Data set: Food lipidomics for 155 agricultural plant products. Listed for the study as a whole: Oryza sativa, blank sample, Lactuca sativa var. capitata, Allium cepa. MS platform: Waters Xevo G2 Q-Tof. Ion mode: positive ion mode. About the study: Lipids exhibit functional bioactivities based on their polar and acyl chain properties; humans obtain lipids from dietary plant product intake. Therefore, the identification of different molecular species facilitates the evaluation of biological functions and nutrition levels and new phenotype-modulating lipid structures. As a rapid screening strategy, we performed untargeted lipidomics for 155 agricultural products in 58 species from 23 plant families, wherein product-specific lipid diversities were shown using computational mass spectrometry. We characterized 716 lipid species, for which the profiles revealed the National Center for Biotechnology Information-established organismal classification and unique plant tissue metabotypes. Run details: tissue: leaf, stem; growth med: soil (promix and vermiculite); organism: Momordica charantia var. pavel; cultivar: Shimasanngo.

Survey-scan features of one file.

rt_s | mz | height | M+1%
540 | 810.790 | 1.5e3 | 61
540 | 423.397 | 1.4e3 | -
540 | 852.849 | 5.0e2 | -
540 | 156.138 | 4.1e2 | -
540 | 424.413 | 3.7e2 | -
541 | 718.647 | 1.5e3 | 65
541 | 872.588 | 8.5e2 | 15
541 | 979.858 | 7.4e2 | -
541 | 392.288 | 6.9e2 | -
541 | 716.532 | 4.3e2 | -
541 | 995.877 | 3.5e2 | -
542 | 396.360 | 8.2e2 | -
542 | 778.538 | 5.0e2 | -
542 | 1019.904 | 4.7e2 | -
542 | 999.970 | 4.1e2 | -
542 | 972.831 | 5.3e2 | -
542 | 424.396 | 3.4e2 | -
543 | 818.763 | 8.0e2 | -
543 | 756.533 | 6.7e2 | -
543 | 905.823 | 6.6e2 | -
543 | 171.149 | 6.5e2 | -
543 | 865.809 | 4.4e2 | -
543 | 892.521 | 4.0e2 | -
543 | 838.784 | 1.4e3 | 49
543 | 714.505 | 9.1e2 | -
543 | 810.800 | 7.8e2 | -
543 | 706.648 | 7.3e2 | -
543 | 973.881 | 4.7e2 | -
543 | 929.845 | 4.2e2 | -
543 | 207.157 | 3.7e2 | -
543 | 831.768 | 1.5e3 | -
543 | 188.957 | 5.4e2 | -
543 | 804.750 | 5.0e2 | -
543 | 906.810 | 4.5e2 | -
543 | 833.799 | 6.4e2 | -
543 | 880.598 | 5.7e2 | -
543 | 279.159 | 4.4e2 | -
543 | 795.701 | 3.4e2 | -
543 | 819.758 | 3.3e2 | -
544 | 893.542 | 9.4e2 | 59
